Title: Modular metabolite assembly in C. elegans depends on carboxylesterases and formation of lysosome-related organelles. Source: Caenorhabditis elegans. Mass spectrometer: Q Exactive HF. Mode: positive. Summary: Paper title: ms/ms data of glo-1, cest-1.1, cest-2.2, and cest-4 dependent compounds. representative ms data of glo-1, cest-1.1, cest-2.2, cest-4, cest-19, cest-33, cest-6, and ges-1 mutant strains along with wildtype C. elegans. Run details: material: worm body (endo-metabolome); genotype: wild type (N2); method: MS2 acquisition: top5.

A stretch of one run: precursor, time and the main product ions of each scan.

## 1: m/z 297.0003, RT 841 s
strong (>30%): 254.990 282.985 297.001
medium (5-30%): 281.051 283.029 283.055
weak (<5%): 73.047 95.086 146.979 280.105

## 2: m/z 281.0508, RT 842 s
strong (>30%): 281.051
medium (5-30%): 73.047 91.058 159.925 265.020 267.000

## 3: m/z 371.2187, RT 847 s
strong (>30%): 73.047 91.058 184.074 285.009 371.220
medium (5-30%): 72.082 86.097 92.031 166.061 355.075

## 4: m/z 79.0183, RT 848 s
strong (>30%): 53.039 56.966 63.998 67.510 79.022
medium (5-30%): 53.003 57.936 58.505 61.011 76.516

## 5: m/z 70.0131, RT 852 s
strong (>30%): 56.966 58.505 67.511
weak (<5%): 57.935

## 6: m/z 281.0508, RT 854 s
strong (>30%): 281.051
medium (5-30%): 57.071 73.047 91.058 265.021 267.000

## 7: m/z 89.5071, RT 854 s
strong (>30%): 72.938 87.005
medium (5-30%): 55.935 65.993 68.953 71.930 74.998 77.999
weak (<5%): 71.941 72.081

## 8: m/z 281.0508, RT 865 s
strong (>30%): 281.051
medium (5-30%): 61.029 73.047 91.058 92.037 95.086 234.283 265.020 266.999 273.207

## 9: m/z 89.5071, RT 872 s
strong (>30%): 72.938 77.999 87.005
medium (5-30%): 55.935 65.993 71.930 74.998
weak (<5%): 71.941 72.082 84.003

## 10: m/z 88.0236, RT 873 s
strong (>30%): 70.066 86.007
medium (5-30%): 56.966 70.074 70.942 88.022

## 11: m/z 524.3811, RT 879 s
strong (>30%): 376.332 464.348
medium (5-30%): 120.966 164.008 184.073 383.247 387.301 418.343 422.337 446.337

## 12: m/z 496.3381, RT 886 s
strong (>30%): 408.322 450.333 454.327 496.338
medium (5-30%): 110.072 184.073 198.087 393.311 434.336 452.350

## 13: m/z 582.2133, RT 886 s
strong (>30%): 477.171
medium (5-30%): 92.030 184.074 341.177 495.181
weak (<5%): 86.097 104.107 109.083 210.967 421.145

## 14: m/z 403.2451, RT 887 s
strong (>30%): 184.073 371.306 403.245
medium (5-30%): 64.074 72.082 83.050 86.097 92.030 180.089 341.179

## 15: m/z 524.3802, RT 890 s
strong (>30%): 464.349
medium (5-30%): 86.097 184.074 376.332 387.300 418.343 422.339 446.335
weak (<5%): 198.088 498.209

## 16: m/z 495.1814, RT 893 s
strong (>30%): 341.179 477.171
medium (5-30%): 72.081 154.942 172.952 210.968 228.978 421.145
weak (<5%): 136.931 495.182

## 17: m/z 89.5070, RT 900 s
strong (>30%): 72.938 77.999 87.005
medium (5-30%): 55.935 65.993 71.930 71.941 72.081 74.998
weak (<5%): 68.953

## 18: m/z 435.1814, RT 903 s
strong (>30%): 154.942 172.952 210.968 228.979 435.182
medium (5-30%): 136.931 184.073 192.957 379.156 417.172

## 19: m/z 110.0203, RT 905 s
strong (>30%): 87.005
medium (5-30%): 77.999 96.010
weak (<5%): 67.055 68.058 72.938 82.074 90.948

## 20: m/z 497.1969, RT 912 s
strong (>30%): 343.194 479.187
medium (5-30%): 136.931 154.941 172.952 184.074 210.968 228.979 423.160 497.199

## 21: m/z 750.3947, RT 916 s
strong (>30%): 86.097 567.330
medium (5-30%): 146.982 184.073 209.079
weak (<5%): 137.060 227.088 267.122 359.259

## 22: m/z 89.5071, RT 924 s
strong (>30%): 72.938 87.005
medium (5-30%): 55.935 74.998 77.999
weak (<5%): 65.993 68.953 71.930 71.941 72.081

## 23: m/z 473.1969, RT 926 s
strong (>30%): 319.195 337.205 455.187 473.198
medium (5-30%): 154.942 172.952 184.073 210.968 228.978 399.160

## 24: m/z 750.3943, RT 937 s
strong (>30%): 184.073 567.329
medium (5-30%): 86.097 146.982
weak (<5%): 92.037 137.060 209.079 359.255 389.095 487.223

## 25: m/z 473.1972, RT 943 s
strong (>30%): 455.187 473.198
medium (5-30%): 136.931 154.942 172.952 210.968 228.978 319.194 337.205 399.160

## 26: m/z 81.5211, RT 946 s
strong (>30%): 56.966 79.055
medium (5-30%): 53.039
weak (<5%): 53.003 65.039 79.018

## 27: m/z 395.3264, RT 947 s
strong (>30%): 351.301 395.327
medium (5-30%): 184.074 333.289
weak (<5%): 51.058 211.225 244.125 244.150

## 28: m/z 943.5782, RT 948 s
strong (>30%): 184.073 325.273 337.273
weak (<5%): 155.010 477.811 485.754

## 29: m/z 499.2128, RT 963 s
strong (>30%): 345.210 481.202 499.213
medium (5-30%): 154.942 172.952 184.074 210.968 228.979 363.220 425.177

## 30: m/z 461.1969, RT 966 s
strong (>30%): 443.186 461.198
medium (5-30%): 136.931 154.942 172.952 184.073 210.968 228.979 307.194 325.206
